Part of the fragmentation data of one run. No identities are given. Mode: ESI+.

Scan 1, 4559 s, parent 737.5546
data = [(263.2528, 100), (663.4819, 100), (519.3226, 30), (475.3419, 27), (613.6487, 25), (601.5546, 24), (719.7227, 22), (184.0886, 18), (583.4786, 15), (679.6569, 14), (607.5624, 13), (681.3261, 10), (664.6589, 10), (695.6146, 9), (301.3426, 9), (185.0012, 8), (639.6359, 8), (677.5041, 8)]

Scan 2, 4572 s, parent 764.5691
data = [(184.0725, 100), (102.1274, 50), (186.0766, 18), (185.0769, 15), (473.9586, 6), (187.0775, 6), (188.0066, 6), (722.4746, 6), (555.7588, 5), (264.0291, 5), (146.9159, 5), (411.8560, 5), (211.1653, 5), (181.9713, 5), (594.6566, 5), (244.7545, 5), (318.0174, 5)]

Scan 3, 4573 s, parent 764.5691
data = [(623.6303, 100), (184.0623, 29), (378.3665, 19), (705.5468, 14), (747.6727, 11), (721.6214, 10), (746.8245, 9), (387.3497, 8), (526.2723, 7), (579.6708, 6), (521.5360, 6), (663.6083, 6), (492.9458, 4), (379.4270, 4), (476.1200, 4), (704.0795, 4), (465.4941, 4), (185.0603, 4)]

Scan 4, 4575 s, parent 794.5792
data = [(183.9680, 100), (653.5977, 91), (523.4763, 59), (735.5587, 58), (521.5181, 26), (549.5669, 25), (614.7233, 20), (777.6934, 17), (495.4841, 15), (535.4530, 12), (457.2864, 10), (537.6057, 9), (776.6277, 8), (459.2881, 7), (551.5505, 6), (577.7434, 6), (264.3194, 6), (632.7905, 6)]

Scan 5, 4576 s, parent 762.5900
data = [(184.0303, 100), (185.0971, 26), (577.6224, 14), (185.9989, 10), (621.6660, 4), (378.3500, 3), (745.7078, 2), (744.6385, 2), (385.2615, 2), (579.6440, 1), (505.4548, 1), (506.4697, 1), (719.6183, 1), (519.5731, 1), (727.5665, 1)]

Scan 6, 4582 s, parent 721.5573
data = [(184.0048, 100), (595.4484, 27), (606.4344, 26), (704.5634, 20), (185.0451, 13), (661.5151, 11), (703.5973, 11), (597.4623, 9), (623.5385, 8), (469.3425, 3), (592.5294, 3), (580.6181, 2), (655.0395, 2), (665.5774, 2), (437.3820, 2), (186.0540, 2), (465.5344, 2), (637.4542, 1)]

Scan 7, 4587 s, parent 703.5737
data = [(184.0172, 100), (685.5890, 18), (364.3019, 16), (365.2686, 11), (340.2456, 6), (339.3351, 3), (184.8690, 2), (419.4201, 2), (605.4767, 2), (391.3802, 1), (393.4313, 1), (401.1937, 1), (311.2703, 1)]

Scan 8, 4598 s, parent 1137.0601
data = [(863.8755, 100), (862.8957, 65), (835.8571, 35), (834.8461, 23), (861.9544, 14), (833.8967, 5), (864.7568, 3)]

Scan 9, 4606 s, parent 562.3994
data = [(544.5658, 100), (545.3856, 37), (428.2692, 21), (502.5634, 18), (279.1901, 16), (553.6520, 16), (336.3989, 15), (472.5235, 15), (306.3097, 15), (282.2246, 15), (532.1716, 15), (380.4025, 15), (181.8867, 14), (474.4389, 14), (547.0102, 14), (520.1136, 13), (459.5314, 13), (302.0201, 12)]

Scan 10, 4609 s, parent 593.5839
data = [(584.9354, 100), (309.3427, 43), (575.6108, 42), (585.5865, 42), (337.3143, 28), (183.1755, 23), (319.3154, 21), (169.1813, 19), (281.3085, 19), (211.1970, 17), (297.3205, 16), (141.1058, 15), (291.2570, 14), (586.4320, 13), (576.7679, 12), (239.2929, 10), (534.7504, 9), (155.0804, 9)]

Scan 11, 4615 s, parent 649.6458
data = [(649.6469, 100), (375.4161, 77), (393.4399, 75), (297.2836, 61), (337.4131, 50), (239.1624, 48), (211.1539, 38), (183.1934, 36), (631.5875, 34), (267.2799, 29), (225.2262, 28), (169.1588, 26), (141.0260, 25), (197.1716, 23), (155.1035, 17), (127.1298, 15), (632.3430, 11), (593.5132, 10)]

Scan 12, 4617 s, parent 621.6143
data = [(309.2749, 100), (337.3845, 93), (225.2549, 74), (281.2869, 72), (603.5712, 72), (183.2200, 57), (155.1581, 51), (197.1856, 50), (365.4299, 48), (353.3306, 39), (169.1767, 37), (211.2677, 37), (253.3066, 34), (141.1499, 34), (325.3476, 33), (604.4198, 32), (239.2702, 30), (613.0396, 26)]

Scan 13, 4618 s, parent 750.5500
data = [(364.2613, 100), (390.2927, 50), (387.2583, 45), (732.6306, 29), (392.3007, 25), (361.3387, 18), (609.5544, 17), (365.2478, 8), (707.5201, 7), (359.3094, 7), (366.3456, 6), (626.6724, 6), (184.1419, 3), (733.5965, 3), (386.3851, 3), (479.5078, 2), (391.2481, 2), (610.7651, 2)]

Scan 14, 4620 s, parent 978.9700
data = [(705.7988, 100), (565.6111, 68), (677.7864, 57), (691.8329, 55), (719.7459, 39), (579.6369, 34), (633.7770, 31), (961.0560, 30), (962.0226, 23), (649.6668, 23), (518.4717, 21), (697.7331, 15), (679.7039, 14), (893.9509, 14), (610.2452, 13), (680.5969, 12), (669.5414, 12), (635.2518, 12)]

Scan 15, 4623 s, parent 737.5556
data = [(737.5479, 100), (263.2133, 66), (663.6380, 38), (183.9962, 24), (475.3955, 20), (601.6473, 15), (186.0579, 13), (719.9280, 12), (455.4869, 10), (664.4173, 9), (720.6309, 9), (319.2590, 9), (679.6577, 9), (613.6362, 8), (701.6913, 8), (608.3267, 7), (625.6639, 7), (677.4631, 7)]

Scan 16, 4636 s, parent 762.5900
data = [(184.0328, 100), (185.0087, 28), (577.5695, 12), (186.0263, 10), (378.3190, 5), (719.6353, 2), (621.6007, 2), (744.6597, 2), (505.3055, 2), (385.3338, 2), (506.5353, 1), (498.4712, 1), (638.6541, 1), (497.4464, 1), (745.8243, 1), (524.4836, 1), (633.3199, 1), (479.3144, 1)]

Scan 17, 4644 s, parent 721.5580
data = [(184.0021, 100), (606.4539, 48), (595.4943, 36), (185.0679, 27), (661.5174, 27), (704.7208, 24), (597.5966, 16), (703.9451, 16), (699.7829, 6), (677.4810, 4), (580.8042, 4), (336.3282, 3), (213.1604, 3), (511.4025, 3), (567.3445, 3), (469.2668, 3), (519.3473, 3), (186.0741, 3)]

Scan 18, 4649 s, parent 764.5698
data = [(184.0724, 100), (102.1273, 55), (185.0757, 22), (186.0766, 13), (177.1501, 7), (499.2971, 6), (443.3663, 6), (448.2467, 5), (505.2810, 5), (125.0211, 5), (397.8607, 5), (548.7567, 5), (465.3699, 5), (597.7710, 5), (490.1149, 5), (118.0683, 5), (172.0965, 5), (316.0446, 5)]

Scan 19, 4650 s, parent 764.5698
data = [(623.5397, 100), (184.0707, 31), (378.3088, 26), (579.5099, 16), (521.3202, 13), (493.5461, 13), (705.5432, 12), (746.6085, 11), (186.1110, 8), (185.0793, 6), (670.3813, 5), (629.5685, 5), (729.5068, 5), (637.7512, 5), (476.2918, 5), (651.4393, 4), (444.4406, 4), (747.3701, 4)]

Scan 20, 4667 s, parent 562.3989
data = [(544.5231, 100), (545.2999, 65), (546.1236, 34), (350.2597, 26), (551.8370, 24), (321.2125, 23), (535.2150, 23), (461.3227, 22), (217.9757, 21), (325.1628, 21), (279.2651, 21), (502.0091, 19), (504.2995, 18), (289.1783, 17), (527.6665, 17), (304.7368, 16), (283.3436, 15), (308.3182, 13)]

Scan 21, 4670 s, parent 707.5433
data = [(184.0190, 100), (185.0406, 20), (689.6487, 11), (592.4855, 8), (583.6529, 7), (647.6857, 6), (566.6084, 5), (587.6050, 5), (671.7836, 3), (675.4153, 2), (690.4860, 2), (186.1302, 2), (265.1715, 2), (580.6720, 2), (439.5055, 2), (349.4173, 2), (461.2712, 2), (677.3152, 2)]

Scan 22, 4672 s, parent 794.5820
data = [(653.5845, 100), (183.9895, 96), (735.5418, 78), (523.4622, 65), (549.4674, 45), (521.4452, 25), (495.5942, 15), (614.7232, 14), (551.5915, 12), (535.4382, 12), (537.5566, 11), (457.3382, 11), (777.7349, 11), (459.3134, 10), (736.5999, 8), (464.3509, 6), (577.6169, 6), (776.6735, 5)]

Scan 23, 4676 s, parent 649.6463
data = [(631.6166, 100), (365.3777, 97), (309.3208, 88), (632.5299, 62), (347.3932, 62), (325.3110, 46), (141.1227, 40), (183.1956, 39), (225.2443, 37), (239.2139, 36), (155.1389, 36), (168.9696, 35), (253.2526, 34), (593.4448, 29), (197.1215, 27), (267.3039, 26), (619.7600, 22), (281.3184, 19)]

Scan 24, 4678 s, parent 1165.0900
data = [(891.9048, 100), (863.8379, 89), (862.8475, 60), (890.9856, 53), (861.8182, 15), (889.9221, 9), (893.0185, 2), (864.9114, 2), (1147.2709, 1)]

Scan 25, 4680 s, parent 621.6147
data = [(365.4288, 100), (603.5177, 85), (239.2554, 60), (169.2188, 48), (183.2135, 39), (253.2998, 36), (225.2876, 33), (141.1404, 30), (319.3740, 28), (604.4088, 24), (211.2619, 22), (305.3689, 22), (155.1196, 21), (565.4937, 21), (263.3183, 20), (591.8517, 19), (577.5463, 18), (367.3137, 17)]

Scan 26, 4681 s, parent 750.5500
data = [(364.2275, 100), (390.2558, 70), (387.2646, 42), (732.6346, 30), (392.2540, 27), (609.6057, 22), (361.2876, 19), (707.4771, 12), (626.6730, 7), (365.3133, 7), (359.3624, 5), (184.0746, 5), (366.3309, 5), (386.3425, 4), (185.0954, 3), (388.1396, 2), (451.3956, 2), (385.4411, 2)]

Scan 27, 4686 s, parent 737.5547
data = [(263.3138, 100), (663.6110, 56), (613.5781, 24), (184.0487, 19), (719.8159, 19), (591.7590, 18), (720.6478, 16), (601.5322, 13), (519.4001, 11), (475.3130, 8), (664.5203, 8), (360.3461, 8), (678.4081, 7), (576.6658, 7), (695.9926, 7), (509.1266, 7), (517.0919, 6), (681.4910, 6)]

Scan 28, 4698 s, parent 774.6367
data = [(184.0111, 100), (731.6165, 29), (390.3080, 19), (633.5900, 10), (732.5856, 7), (756.6289, 7), (385.2608, 6), (757.5795, 5), (185.0030, 5), (414.2767, 3), (651.6259, 2), (589.6927, 1), (163.9708, 1), (504.3669, 1), (634.4083, 1), (509.5607, 1), (339.3641, 1)]

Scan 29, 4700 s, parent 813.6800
data = [(184.0663, 100), (628.6784, 29), (795.7531, 24), (755.6927, 13), (754.6990, 11), (475.3621, 10), (728.7344, 9), (606.6325, 7), (796.5706, 6), (673.7297, 5), (627.7106, 4), (414.8932, 4), (557.5825, 4), (715.7242, 3), (770.8228, 3), (726.7115, 3), (633.7471, 3), (797.6744, 3)]

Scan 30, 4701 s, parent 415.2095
data = [(119.0725, 100), (295.1123, 29), (277.1591, 10), (126.9927, 7), (133.0885, 5), (397.3114, 5), (91.0591, 3), (247.0986, 3), (279.1547, 3), (151.0782, 2), (145.1505, 2), (109.0621, 2), (117.0974, 2), (97.1075, 1), (259.0485, 1)]

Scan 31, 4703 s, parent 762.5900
data = [(184.0176, 100), (185.0172, 33), (577.6024, 16), (186.1160, 10), (378.3059, 6), (719.4156, 3), (621.6411, 3), (744.6707, 2), (476.3628, 2), (745.6537, 2), (703.3497, 1), (732.6237, 1), (519.7166, 1), (622.7603, 1), (477.4648, 1)]

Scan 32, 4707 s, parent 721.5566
data = [(184.0477, 100), (704.2921, 35), (606.4504, 35), (595.3979, 29), (185.0665, 17), (661.4500, 12), (597.6237, 9), (623.5767, 5), (580.6293, 5), (469.2992, 5), (665.8461, 3), (702.7660, 2), (358.7433, 2), (483.4948, 2), (295.2333, 2), (298.3271, 2), (465.5554, 2), (598.3965, 2)]

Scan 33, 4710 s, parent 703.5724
data = [(184.0055, 100), (364.2799, 22), (365.3023, 17), (685.6320, 13), (339.2758, 6), (340.2938, 4), (686.6741, 3), (695.1804, 3), (605.5261, 2), (541.6944, 2), (391.3719, 1), (673.0203, 1), (626.6302, 1)]

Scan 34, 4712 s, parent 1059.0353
data = [(1042.0642, 100), (923.7025, 96), (1040.6329, 80), (731.0477, 77), (661.6943, 75), (955.7390, 68), (754.6819, 57), (942.1350, 53), (813.6130, 50), (759.9242, 48), (974.7272, 47), (785.6758, 42), (554.3502, 40), (697.3592, 39), (398.9042, 35), (604.8884, 31), (229.0675, 30), (469.1917, 26)]

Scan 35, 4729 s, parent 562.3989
data = [(545.5032, 100), (544.5270, 67), (421.3851, 34), (554.3947, 24), (475.3245, 24), (534.6099, 17), (284.2517, 16), (527.4359, 15), (530.6516, 13), (503.4482, 12), (225.1214, 12), (404.3828, 12), (516.7797, 12), (411.2514, 11), (322.3434, 11), (354.3604, 11), (518.2926, 10), (541.2753, 10)]

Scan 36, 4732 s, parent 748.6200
data = [(364.2325, 100), (184.0033, 99), (385.2651, 42), (607.5347, 31), (730.6279, 26), (185.0626, 8), (390.2325, 6), (705.5912, 6), (625.6639, 6), (266.1735, 5), (186.0942, 4), (650.6387, 3), (563.5262, 3), (688.4501, 3), (731.6389, 3), (365.2763, 2), (605.6693, 2), (359.2775, 2)]

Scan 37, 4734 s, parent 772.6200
data = [(184.0049, 100), (631.6522, 37), (729.5137, 24), (460.2834, 13), (754.6660, 12), (755.6630, 10), (433.2434, 9), (459.2305, 8), (730.5784, 8), (434.3257, 8), (504.3742, 8), (600.5829, 7), (713.5955, 5), (195.0199, 5), (578.6051, 4), (442.2330, 3), (185.2075, 3), (591.4852, 3)]

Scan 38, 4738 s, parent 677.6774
data = [(621.4911, 100), (660.4659, 84), (393.3536, 81), (337.3631, 74), (281.3177, 70), (659.6360, 67), (253.1811, 67), (211.1961, 51), (325.3705, 50), (375.3591, 48), (617.4579, 44), (309.2732, 39), (225.2504, 36), (267.2742, 32), (185.1055, 28), (235.1647, 25), (183.2378, 24), (169.1333, 23)]

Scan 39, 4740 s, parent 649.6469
data = [(631.6200, 100), (632.6971, 94), (393.4461, 42), (337.3471, 37), (593.5755, 35), (375.3614, 31), (225.2262, 26), (297.2582, 25), (211.1012, 22), (267.2674, 20), (183.1638, 20), (141.0935, 20), (155.0400, 18), (239.2386, 16), (169.1683, 16), (365.3787, 14), (253.2143, 14), (266.2419, 13)]

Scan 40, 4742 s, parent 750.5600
data = [(364.2242, 100), (390.2819, 58), (387.2653, 52), (732.5164, 28), (609.5526, 26), (392.2499, 25), (361.3477, 13), (365.2493, 11), (626.7488, 9), (184.0382, 8), (359.1708, 7), (707.6116, 6), (649.7741, 3), (413.2777, 3), (386.3886, 3), (266.3004, 2), (733.3688, 2), (507.7743, 2)]

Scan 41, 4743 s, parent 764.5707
data = [(623.5715, 100), (493.5240, 18), (184.0603, 17), (378.3041, 17), (746.6469, 13), (721.6054, 11), (663.5761, 10), (283.2478, 8), (640.8396, 7), (521.4664, 7), (313.2014, 7), (747.6086, 6), (404.2512, 6), (705.0720, 6), (643.6143, 6), (412.1249, 6), (215.2165, 5), (265.2497, 5)]

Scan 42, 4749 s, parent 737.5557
data = [(263.2585, 100), (719.6984, 76), (663.4772, 54), (475.4700, 49), (473.3854, 31), (720.6137, 24), (601.6945, 24), (613.6978, 22), (608.5931, 21), (677.8501, 20), (664.5345, 19), (184.0933, 17), (637.6006, 17), (622.5515, 15), (701.6194, 14), (693.3347, 14), (591.5673, 14), (625.7263, 14)]

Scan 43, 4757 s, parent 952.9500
data = [(936.0027, 100), (935.0059, 39), (867.7208, 25), (605.6727, 25), (692.7545, 23), (671.6767, 19), (265.2791, 15), (868.6609, 14), (738.3621, 12), (693.6902, 12), (653.7531, 11), (613.7373, 11), (699.6707, 10), (635.6491, 10), (665.9675, 10), (601.7494, 10), (625.5968, 10), (673.9589, 10)]

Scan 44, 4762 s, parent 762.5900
data = [(184.0219, 100), (185.0321, 22), (577.5571, 17), (186.0522, 9), (378.3028, 4), (744.6112, 4), (621.6401, 3), (506.2563, 2), (719.5646, 2), (745.6202, 1), (385.3986, 1), (661.5316, 1), (480.2966, 1)]

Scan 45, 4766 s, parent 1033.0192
data = [(1014.5570, 100), (851.8555, 35), (762.7579, 30), (887.4241, 28), (947.7025, 26), (977.1123, 25), (948.5297, 25), (986.7014, 23), (945.7864, 23), (657.5971, 21), (246.2371, 20), (747.6997, 19), (632.5877, 18), (761.8389, 17), (871.0332, 16), (839.6684, 15), (1015.6510, 14), (955.5484, 13)]

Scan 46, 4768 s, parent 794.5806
data = [(653.6108, 100), (184.0583, 87), (735.6035, 74), (523.5969, 66), (521.5612, 37), (549.6102, 32), (495.6037, 17), (614.8011, 14), (777.6740, 13), (535.4875, 12), (509.5520, 10), (537.4246, 9), (457.3751, 8), (736.6656, 7), (776.5944, 7), (551.6550, 7), (185.0946, 6), (464.4255, 6)]

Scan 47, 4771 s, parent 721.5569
data = [(184.0224, 100), (595.3890, 31), (606.4741, 26), (185.0042, 21), (661.5664, 13), (597.5515, 12), (704.5552, 9), (465.4271, 7), (592.4482, 4), (580.7136, 4), (703.5826, 3), (705.4050, 3), (677.7226, 3), (590.2947, 2), (605.0551, 2), (448.3290, 2), (575.4315, 2), (623.6960, 2)]

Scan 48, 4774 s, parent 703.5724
data = [(184.0155, 100), (364.2360, 20), (685.6703, 17), (365.2513, 13), (339.2677, 4), (605.5369, 4), (340.3256, 4), (185.0600, 2), (686.5599, 1), (568.8679, 1), (391.3512, 1)]

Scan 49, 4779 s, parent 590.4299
data = [(573.5356, 100), (572.6081, 12), (379.3564, 3), (530.5607, 3), (279.2908, 3), (441.3033, 3), (240.2637, 2), (304.2780, 2), (339.3045, 2), (554.5932, 2), (536.9864, 2), (506.2732, 2), (163.0972, 2), (380.2345, 1), (251.2508, 1), (280.1777, 1), (335.3352, 1), (472.3489, 1)]

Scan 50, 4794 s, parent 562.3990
data = [(544.5928, 100), (280.3232, 31), (324.3885, 23), (545.5512, 23), (348.2140, 21), (277.2821, 15), (515.0284, 14), (526.5339, 14), (502.2843, 12), (474.6935, 12), (489.1133, 11), (443.4343, 11), (195.1255, 10), (179.1389, 9), (415.3913, 9), (488.2939, 9), (528.4727, 9), (279.3070, 8)]

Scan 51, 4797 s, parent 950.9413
data = [(605.6412, 100), (677.7653, 94), (691.7029, 91), (916.0013, 89), (933.9487, 84), (705.7921, 79), (603.6780, 69), (865.7007, 68), (932.7381, 66), (565.5627, 54), (631.5734, 54), (678.7811, 50), (690.5417, 50), (907.7120, 46), (627.6033, 44), (873.6356, 38), (619.6934, 37), (651.5940, 36)]

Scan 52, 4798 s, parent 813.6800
data = [(184.0145, 100), (795.6544, 23), (628.5917, 16), (475.2039, 11), (755.5195, 11), (796.6801, 6), (728.4940, 5), (754.5754, 5), (627.5074, 4), (726.7457, 2), (771.5649, 2), (208.0294, 2), (729.6623, 2), (698.5491, 2), (672.3721, 1), (606.5601, 1), (673.6231, 1), (631.8622, 1)]

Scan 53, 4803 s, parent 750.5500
data = [(364.2324, 100), (390.2869, 42), (387.3524, 41), (392.2726, 33), (732.5981, 28), (361.3478, 24), (626.6381, 18), (184.0881, 12), (609.5610, 12), (707.6248, 10), (365.3002, 9), (733.3046, 5), (663.5686, 4), (507.6091, 4), (359.2429, 4), (591.0170, 3), (741.4519, 3), (310.3848, 3)]

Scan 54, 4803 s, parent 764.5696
data = [(184.0723, 100), (102.1272, 55), (185.0759, 19), (186.0777, 9), (707.5775, 6), (692.8572, 6), (489.9982, 6), (309.6851, 6), (227.1801, 5), (458.5572, 5), (96.0895, 5), (629.0413, 5), (154.1652, 5)]

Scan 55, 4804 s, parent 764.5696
data = [(623.5567, 100), (493.3831, 41), (746.7390, 35), (184.0786, 21), (378.3330, 20), (705.6168, 20), (579.6891, 18), (387.3932, 14), (521.5364, 14), (465.4321, 12), (640.6097, 11), (450.0237, 8), (749.1597, 7), (463.3580, 7), (704.6746, 7), (405.4328, 7), (627.5870, 6), (186.0026, 6)]

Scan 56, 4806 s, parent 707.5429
data = [(184.0015, 100), (185.0929, 26), (689.6069, 14), (581.4312, 11), (561.6589, 6), (566.8312, 4), (672.6328, 4), (366.7576, 3), (583.5039, 2), (186.1293, 2), (592.4164, 2), (375.3804, 2), (609.5345, 2), (602.3245, 2), (421.3722, 1), (484.2712, 1), (479.4522, 1), (627.5864, 1)]

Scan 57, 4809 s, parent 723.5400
data = [(599.5460, 100), (664.5020, 20), (706.6031, 20), (364.2835, 11), (625.5671, 11), (705.5137, 9), (365.2903, 9), (184.2137, 5), (577.5886, 5), (360.2597, 5), (681.8004, 4), (473.4769, 4), (540.4868, 4), (543.5154, 4), (600.4685, 3), (663.4695, 3), (592.4373, 3), (522.7078, 3)]

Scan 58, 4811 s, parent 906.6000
data = [(821.6021, 100), (605.6854, 72), (646.6351, 24), (633.6586, 19), (579.5533, 18), (578.6371, 18), (607.6998, 16), (606.5799, 15), (889.7793, 13), (635.6775, 12), (770.6910, 12), (807.6510, 10), (555.8413, 9), (184.1389, 9), (627.7634, 9), (636.9297, 7), (302.1089, 7), (283.0571, 6)]

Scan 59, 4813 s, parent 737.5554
data = [(263.1960, 100), (613.6566, 21), (719.5246, 19), (591.6597, 18), (663.5747, 15), (695.8099, 14), (601.4328, 13), (475.3593, 13), (211.0974, 12), (669.6696, 8), (607.6265, 7), (526.9022, 7), (596.7611, 6), (693.4581, 5), (625.7871, 5), (399.2802, 5), (519.3912, 5), (611.1506, 5)]

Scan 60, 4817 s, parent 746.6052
data = [(184.0108, 100), (605.5864, 77), (703.5955, 10), (184.8862, 3), (704.5139, 2), (728.9621, 2), (729.7668, 2), (606.7718, 2), (623.5455, 1)]

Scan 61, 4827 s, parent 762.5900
data = [(184.0051, 100), (185.0283, 24), (577.6071, 16), (186.0667, 7), (378.2351, 5), (621.6431, 4), (744.5064, 3), (745.4681, 2), (475.3712, 2), (505.4142, 2), (727.5332, 2), (385.2785, 2), (498.4062, 2), (719.5323, 1), (506.2534, 1), (639.3151, 1), (704.5645, 1), (617.8924, 1)]

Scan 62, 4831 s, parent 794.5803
data = [(653.5720, 100), (184.0087, 75), (735.6133, 68), (523.5742, 58), (549.5754, 32), (521.5167, 24), (614.6827, 23), (457.2067, 18), (495.5106, 17), (777.6766, 17), (459.3363, 15), (535.5733, 15), (537.5300, 14), (776.6708, 12), (611.5923, 8), (577.5179, 7), (551.6021, 7), (509.5740, 6)]

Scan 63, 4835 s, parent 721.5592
data = [(184.0446, 100), (595.4485, 53), (606.4356, 42), (704.3373, 27), (661.5868, 19), (185.0720, 12), (597.6291, 8), (709.9589, 4), (581.3115, 4), (605.3954, 3), (623.5861, 3), (659.9606, 3), (469.5155, 3), (679.9294, 2), (702.9692, 2), (233.1664, 2), (361.1463, 2), (341.3384, 2)]

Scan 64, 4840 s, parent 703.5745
data = [(184.0009, 100), (364.2325, 17), (685.7088, 17), (365.2473, 11), (340.3780, 4), (339.3419, 4), (695.2267, 2), (184.9128, 2), (605.4480, 1), (686.7356, 1)]

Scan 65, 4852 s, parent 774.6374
data = [(183.9966, 100), (731.5903, 36), (633.7002, 22), (390.2760, 16), (756.5804, 9), (385.2921, 6), (184.9332, 6), (651.6707, 5), (757.7295, 5), (732.5447, 4), (632.5143, 2), (589.5700, 2), (434.3035, 2), (460.1835, 2), (738.5081, 2), (387.4641, 2), (255.2409, 2), (311.3212, 1)]

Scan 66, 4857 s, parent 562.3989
data = [(544.5787, 100), (280.2691, 46), (545.4359, 32), (540.2525, 24), (255.2831, 21), (353.2466, 20), (422.1753, 19), (505.3076, 18), (553.8341, 16), (421.1146, 14), (528.9185, 14), (210.2632, 13), (450.3328, 13), (131.0673, 12), (534.8807, 12), (508.5551, 12), (475.3538, 12), (256.2015, 11)]

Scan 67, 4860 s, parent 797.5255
data = [(459.2448, 100), (184.0724, 98), (339.2874, 63), (120.9652, 19), (441.2350, 18), (195.0018, 14), (185.0762, 10), (797.5248, 10), (135.0828, 6), (361.2717, 4), (236.0288, 4), (95.0852, 4), (551.3235, 3), (598.5783, 2), (664.3840, 2), (275.2066, 2), (293.9242, 2), (667.7108, 2)]

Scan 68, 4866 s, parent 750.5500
data = [(364.2343, 100), (390.2798, 64), (732.6003, 51), (387.2767, 49), (609.5521, 33), (392.2626, 26), (361.2958, 12), (365.2605, 8), (707.5428, 8), (626.6309, 8), (510.4142, 5), (366.2801, 4), (359.2640, 4), (724.6013, 4), (591.0811, 3), (184.1236, 3), (663.7518, 3), (507.5049, 3)]

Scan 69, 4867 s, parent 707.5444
data = [(184.0892, 100), (583.5834, 10), (592.3828, 10), (185.0349, 9), (690.4571, 8), (409.4114, 5), (689.5542, 4), (436.3157, 3), (484.3991, 3), (571.6318, 3), (524.6053, 3), (566.6579, 3), (266.2441, 3), (375.3371, 3), (664.7007, 2), (497.5132, 2), (679.7821, 2), (677.4102, 2)]

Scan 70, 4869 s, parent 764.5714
data = [(623.6224, 100), (378.3519, 47), (705.6575, 29), (493.4091, 18), (184.0846, 17), (629.1500, 13), (746.3441, 7), (185.0098, 6), (747.7158, 6), (641.6511, 5), (465.3754, 5), (519.6524, 5), (663.6016, 4), (729.6793, 4), (620.4106, 4), (521.6280, 4), (257.2738, 3), (435.3306, 3)]

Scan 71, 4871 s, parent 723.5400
data = [(599.5198, 100), (706.5769, 21), (625.5859, 16), (705.6275, 16), (664.5110, 15), (364.3631, 10), (365.3839, 9), (608.4984, 9), (663.5234, 5), (607.4897, 5), (249.2683, 4), (360.2695, 4), (597.4073, 4), (600.6839, 3), (439.4976, 3), (231.1922, 3), (397.2645, 3), (578.9262, 3)]

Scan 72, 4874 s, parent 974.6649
data = [(655.6954, 100), (838.6174, 50), (627.8489, 46), (933.0646, 29), (629.8805, 27), (843.6080, 26), (894.8367, 25), (674.7776, 22), (702.8802, 21), (913.9337, 20), (889.7549, 20), (632.3002, 19), (577.6179, 16), (653.6683, 15), (309.3580, 14), (575.3552, 13), (914.6992, 13), (945.9981, 12)]

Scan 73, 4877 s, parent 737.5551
data = [(263.2285, 100), (663.5228, 44), (591.6451, 35), (719.5791, 28), (475.4791, 18), (613.5801, 18), (664.5357, 13), (720.5000, 13), (601.6083, 12), (301.2560, 11), (184.0247, 8), (527.4337, 8), (592.5908, 8), (498.1265, 8), (551.6190, 7), (614.7121, 7), (702.6791, 7), (597.6815, 7)]

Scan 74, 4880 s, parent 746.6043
data = [(184.0229, 100), (605.5969, 69), (703.5552, 11), (729.7156, 3), (184.9357, 3), (728.4737, 3), (704.5519, 2), (603.6793, 2), (604.5733, 1), (606.5645, 1), (482.4012, 1)]

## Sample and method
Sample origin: Homo sapiens
Mass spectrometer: LTQ Orbitrap Velos
Preparation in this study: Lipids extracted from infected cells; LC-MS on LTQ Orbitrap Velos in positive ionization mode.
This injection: method: lipidomics, positive ionization, LTQ Orbitrap Velos; strain: 2B4; time: 72 h post-infection; material: cells; treatment: mock infection; dose: MOI 5
Dataset: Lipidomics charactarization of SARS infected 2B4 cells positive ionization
